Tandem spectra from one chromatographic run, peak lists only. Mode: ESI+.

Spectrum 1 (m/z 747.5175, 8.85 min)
745.502 (100), 747.511 (34), 200.949 (15), 336.922 (8), 226.946 (7), 724.775 (5), 725.111 (5), 216.923 (4), 725.451 (3), 158.963 (3)

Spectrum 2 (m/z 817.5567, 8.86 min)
817.556 (100)

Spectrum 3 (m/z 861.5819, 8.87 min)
861.581 (100), 200.950 (10), 226.948 (9), 158.961 (7), 90.975 (5), 837.844 (4), 796.506 (4), 388.840 (4), 858.029 (4)

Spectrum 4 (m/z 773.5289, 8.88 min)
773.530 (100), 226.949 (1), 329.234 (1)

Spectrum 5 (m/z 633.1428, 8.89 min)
633.142 (100), 226.948 (4), 329.237 (2), 158.961 (2), 357.061 (2), 361.023 (2), 631.465 (1), 90.977 (1), 631.436 (1), 223.063 (1), 301.056 (1), 631.397 (1), 362.845 (1), 355.072 (1)

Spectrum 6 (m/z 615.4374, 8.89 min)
615.435 (100), 329.237 (11), 216.920 (6), 355.066 (6), 226.949 (4), 357.068 (3), 218.915 (3), 266.992 (3), 612.713 (3), 613.051 (2), 613.333 (2), 356.063 (2)

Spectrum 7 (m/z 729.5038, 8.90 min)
729.504 (100), 728.491 (1), 728.993 (1)

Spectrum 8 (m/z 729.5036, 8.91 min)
729.503 (100), 264.926 (2), 200.948 (2), 685.428 (1), 388.844 (1), 326.892 (1), 727.504 (1), 642.419 (1), 158.960 (1), 252.874 (1), 320.860 (1), 727.446 (1), 710.087 (1), 308.255 (1), 190.915 (1), 362.932 (1), 664.445 (1), 710.444 (1)

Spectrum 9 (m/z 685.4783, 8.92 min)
685.478 (100), 226.948 (1), 620.409 (1), 683.925 (1), 216.920 (1)

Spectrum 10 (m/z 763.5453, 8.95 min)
763.545 (100), 226.949 (14), 740.124 (7), 158.960 (6), 739.458 (6), 739.794 (5), 216.922 (5), 730.969 (4), 730.473 (4), 294.933 (3), 731.479 (3), 90.975 (3), 362.918 (2), 761.526 (2), 352.895 (2), 420.875 (2), 740.462 (2), 200.948 (2), 760.472 (2), 217.925 (2), 218.910 (2)

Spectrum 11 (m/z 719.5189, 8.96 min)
719.519 (100), 200.951 (1), 174.952 (1), 310.830 (1), 378.913 (1), 695.433 (1), 686.449 (1), 695.759 (1), 310.918 (1), 687.459 (1), 686.944 (1), 218.920 (1), 184.886 (1), 320.857 (1), 242.936 (1)

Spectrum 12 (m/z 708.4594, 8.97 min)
708.462 (100), 200.947 (9), 158.958 (5), 705.433 (4), 642.926 (4), 226.946 (4), 307.262 (4), 174.948 (3), 706.424 (3), 642.416 (2)

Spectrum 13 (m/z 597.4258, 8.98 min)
597.424 (100), 200.950 (35), 90.975 (12), 336.923 (10), 158.961 (8), 192.916 (7), 326.892 (6), 89.058 (6)

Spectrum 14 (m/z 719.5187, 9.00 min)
719.516 (100), 200.949 (19), 226.948 (17), 686.951 (16), 686.447 (16), 695.424 (12), 174.949 (12), 695.764 (12), 378.819 (11), 158.959 (11), 310.920 (10), 242.937 (10), 320.858 (9), 216.919 (8), 687.446 (7), 696.097 (6), 378.905 (6), 696.424 (6), 310.828 (5)

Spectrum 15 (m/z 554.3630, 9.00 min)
552.346 (100), 554.364 (98), 552.848 (53), 551.623 (18), 216.919 (15), 226.948 (12), 158.962 (9), 184.887 (7), 551.385 (5), 552.618 (4), 552.441 (4), 90.976 (3), 242.842 (3)

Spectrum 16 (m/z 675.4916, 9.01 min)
675.492 (100), 200.949 (8), 336.921 (2), 226.948 (1), 672.933 (1), 128.952 (1), 673.476 (1)

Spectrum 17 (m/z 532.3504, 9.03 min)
532.349 (100), 530.334 (43), 200.948 (23), 530.834 (23), 90.973 (11), 158.962 (9), 256.256 (9), 192.913 (5), 242.840 (5), 226.950 (4), 430.244 (4)

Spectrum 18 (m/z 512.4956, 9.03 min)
256.260 (100), 283.259 (98), 512.492 (90), 510.338 (80), 510.838 (40), 284.263 (22), 257.262 (19), 274.268 (13), 184.886 (10), 228.224 (9), 102.090 (7), 242.933 (3), 275.271 (3)

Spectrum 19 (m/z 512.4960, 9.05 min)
256.259 (100), 283.259 (87), 512.495 (78), 510.339 (25), 257.262 (23), 284.262 (17), 510.838 (15), 274.270 (9), 184.884 (8), 311.289 (6), 228.229 (6), 88.073 (5), 102.090 (3)

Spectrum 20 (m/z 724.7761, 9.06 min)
724.775 (100), 625.697 (8), 680.753 (6), 226.944 (6), 200.947 (5), 393.301 (4), 320.860 (3), 681.425 (3), 686.443 (3), 626.012 (3), 685.434 (3), 252.875 (3), 158.962 (3), 585.386 (3), 721.468 (3), 722.477 (2), 352.881 (2), 542.364 (2)

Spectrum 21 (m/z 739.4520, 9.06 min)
739.449 (100), 200.948 (27), 695.756 (22), 696.099 (16), 695.423 (13), 696.423 (13), 226.950 (12), 158.958 (7), 336.918 (6), 216.918 (6), 708.452 (5), 413.254 (4), 541.359 (4), 675.507 (4), 497.335 (4), 707.958 (4), 736.482 (4), 737.502 (4)

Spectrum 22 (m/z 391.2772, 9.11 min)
149.019 (100), 184.885 (22), 150.023 (10)

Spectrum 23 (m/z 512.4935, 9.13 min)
256.258 (100), 512.495 (84), 283.258 (73), 284.261 (20), 257.261 (14), 228.227 (8), 274.269 (7), 184.886 (7), 252.869 (5), 311.289 (4), 95.084 (4)

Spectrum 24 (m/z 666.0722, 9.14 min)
666.073 (100), 664.432 (66), 200.947 (38), 663.416 (35), 226.944 (18), 663.926 (12), 158.959 (10), 311.286 (7), 498.334 (7), 192.917 (7), 190.918 (6), 216.917 (6), 497.334 (6), 622.026 (5), 662.409 (5), 326.890 (5), 633.403 (5)

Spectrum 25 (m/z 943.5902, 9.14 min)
943.590 (100), 226.948 (7), 794.467 (6), 878.053 (4), 158.961 (4), 878.556 (4), 200.947 (4), 336.919 (3), 877.565 (3), 794.968 (3), 941.576 (2), 90.976 (2), 795.478 (2), 420.895 (2), 307.253 (2), 536.873 (1), 472.886 (1), 216.921 (1), 133.081 (1)

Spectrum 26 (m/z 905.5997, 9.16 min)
905.600 (100), 226.945 (10), 877.552 (9), 901.571 (8), 200.947 (7), 878.049 (6), 158.959 (5), 362.917 (4), 430.913 (4), 902.071 (4), 294.932 (3), 878.568 (2), 833.526 (2), 834.052 (2), 362.841 (2), 566.880 (2)

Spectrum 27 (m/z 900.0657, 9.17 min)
900.065 (100), 226.947 (11), 158.960 (5), 751.447 (4), 488.876 (4), 750.443 (4), 750.937 (4), 352.905 (3), 307.258 (3), 833.529 (3), 834.528 (3), 200.946 (3), 430.898 (2), 751.944 (2), 862.550 (2), 556.863 (2), 294.929 (2), 863.056 (2), 420.892 (2), 89.059 (1), 834.028 (1), 624.844 (1), 216.918 (1), 308.261 (1)

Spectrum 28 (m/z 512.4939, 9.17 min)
512.493 (100), 256.257 (97), 283.257 (87), 284.261 (25), 228.228 (24), 257.264 (14), 312.297 (9), 311.295 (8), 184.887 (7), 102.088 (7), 510.329 (6), 88.075 (5), 128.947 (5)

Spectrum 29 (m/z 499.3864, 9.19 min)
499.386 (100), 158.960 (14), 90.974 (7), 226.945 (5), 184.883 (5), 252.869 (4), 346.784 (1)

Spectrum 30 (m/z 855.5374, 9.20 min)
855.534 (100), 378.906 (12), 226.946 (12), 200.948 (10), 706.924 (9), 310.920 (8), 706.425 (7), 158.959 (6), 446.893 (6), 818.519 (5), 514.880 (4), 707.419 (4), 199.166 (4), 853.573 (4), 336.917 (3), 90.974 (3), 242.937 (3), 582.860 (3), 789.504 (3), 819.523 (2), 320.848 (2), 852.837 (2), 853.531 (2), 388.850 (2), 456.846 (2), 446.820 (2), 819.039 (2)

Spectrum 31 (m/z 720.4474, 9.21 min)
720.449 (100), 718.770 (15), 310.921 (6), 226.945 (5), 200.947 (4), 227.193 (4), 378.907 (4), 174.947 (3), 242.935 (3), 252.872 (3), 90.975 (2), 216.919 (2), 310.827 (2), 158.960 (2), 242.845 (2), 514.877 (1), 128.948 (1), 184.891 (1), 253.870 (1), 686.439 (1)

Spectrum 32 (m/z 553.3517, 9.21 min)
553.351 (100), 550.620 (64), 551.620 (23), 158.959 (11), 90.974 (10), 216.916 (10), 184.885 (9), 200.946 (6), 226.946 (6)

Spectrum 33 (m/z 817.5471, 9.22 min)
817.548 (100), 216.916 (1), 226.945 (1), 158.961 (1), 789.998 (1), 200.945 (1)

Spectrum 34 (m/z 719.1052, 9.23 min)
719.101 (100), 226.946 (30), 174.948 (30), 310.922 (21), 242.934 (21), 378.904 (19), 200.947 (18), 216.918 (15), 686.938 (13), 227.195 (13), 717.396 (12), 686.460 (11), 717.454 (11), 336.915 (10), 378.807 (9), 252.881 (9)

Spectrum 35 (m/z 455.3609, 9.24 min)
455.360 (100), 184.885 (11), 252.872 (2)

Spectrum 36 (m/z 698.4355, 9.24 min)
698.434 (100), 226.945 (8), 227.192 (2), 200.945 (1), 664.423 (1), 228.198 (1), 675.417 (1), 158.961 (1), 674.733 (1), 662.403 (1), 228.949 (1), 675.076 (1), 90.974 (1), 362.917 (1), 174.945 (1)

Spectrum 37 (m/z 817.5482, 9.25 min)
817.546 (100), 226.945 (9), 216.918 (5), 200.947 (4), 158.960 (3), 90.975 (3), 218.915 (3), 352.886 (3), 310.920 (3), 446.896 (2), 420.872 (2), 140.064 (2), 378.905 (2), 748.122 (1), 790.004 (1)

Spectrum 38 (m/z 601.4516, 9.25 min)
200.947 (100), 601.451 (57), 598.388 (50), 598.894 (38), 226.946 (16), 599.396 (14), 158.958 (13), 90.973 (9), 599.894 (7), 190.918 (6), 216.917 (6), 184.881 (5), 226.872 (5)

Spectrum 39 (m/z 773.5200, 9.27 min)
773.520 (100), 226.944 (3), 200.945 (1), 158.960 (1), 362.916 (1)

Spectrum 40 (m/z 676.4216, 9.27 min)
676.421 (100), 200.947 (10), 674.740 (5), 227.194 (3), 336.918 (2), 226.944 (2), 158.958 (1), 404.907 (1), 673.924 (1), 128.949 (1), 90.972 (1)

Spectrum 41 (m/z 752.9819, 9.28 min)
752.977 (100), 226.945 (48), 751.468 (35), 216.918 (31), 158.959 (15), 750.451 (12), 378.905 (12), 227.193 (12), 704.784 (12), 200.947 (11), 420.874 (9), 654.915 (9), 704.087 (9), 90.972 (9), 711.364 (8), 352.900 (8), 140.061 (8), 336.914 (8), 410.839 (8)

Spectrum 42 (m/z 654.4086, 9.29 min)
654.409 (100), 227.194 (3), 226.945 (1), 200.947 (1), 216.916 (1), 158.959 (1)

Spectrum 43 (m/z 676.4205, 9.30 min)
676.421 (100), 200.946 (63), 336.918 (19), 674.740 (16), 158.961 (4), 201.947 (3), 656.406 (3), 656.731 (3), 404.905 (3), 216.914 (3), 226.944 (3), 656.074 (3), 227.195 (2), 641.408 (2), 337.920 (2), 90.973 (2), 310.921 (2)

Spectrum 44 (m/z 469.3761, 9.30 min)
469.377 (100), 200.945 (12), 184.886 (6)

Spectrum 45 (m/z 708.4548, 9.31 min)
708.458 (100), 200.948 (24), 689.416 (17), 227.194 (15), 226.944 (12), 676.413 (12), 184.883 (11), 705.100 (10), 689.763 (9), 199.164 (8), 368.879 (8), 676.930 (7), 690.077 (6), 704.768 (6), 705.439 (5), 336.919 (5), 228.197 (4), 660.049 (4)

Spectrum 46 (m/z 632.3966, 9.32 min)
632.396 (100), 227.194 (2), 226.945 (2), 158.960 (1), 612.377 (1), 630.721 (1)

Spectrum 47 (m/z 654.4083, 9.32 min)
654.409 (100), 227.195 (5), 226.945 (3), 216.919 (3), 158.960 (3), 200.945 (2), 252.867 (2), 612.372 (2), 620.910 (1), 630.711 (1), 651.903 (1), 320.862 (1), 541.315 (1), 90.975 (1), 652.417 (1)

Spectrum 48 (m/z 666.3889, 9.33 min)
632.398 (100), 632.899 (79), 633.400 (32), 200.946 (12), 664.426 (11), 633.905 (7), 663.418 (6), 226.947 (5), 158.959 (3), 311.287 (3)

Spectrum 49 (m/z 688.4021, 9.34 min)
685.472 (100), 686.470 (52), 226.946 (10), 216.917 (8), 158.957 (5), 218.914 (4)

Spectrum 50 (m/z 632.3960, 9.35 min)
632.396 (100), 226.946 (3), 227.194 (3), 158.959 (2), 612.375 (1), 90.974 (1), 226.869 (1), 612.046 (1), 228.196 (1), 362.846 (1), 630.719 (1)

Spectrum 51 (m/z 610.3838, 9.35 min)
610.383 (100), 200.946 (3), 227.194 (2), 336.918 (1)

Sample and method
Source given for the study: Marine Sediment
Acquired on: impact
Study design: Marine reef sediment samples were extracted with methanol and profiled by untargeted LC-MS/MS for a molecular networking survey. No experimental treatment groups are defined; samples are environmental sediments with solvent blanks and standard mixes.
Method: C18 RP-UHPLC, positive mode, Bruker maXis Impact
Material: marine reef sediment
Extract: 50% methanol
Data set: SEED Sediment Samples Dec 2018
Tags: Marine Sediment, Reef, Soil
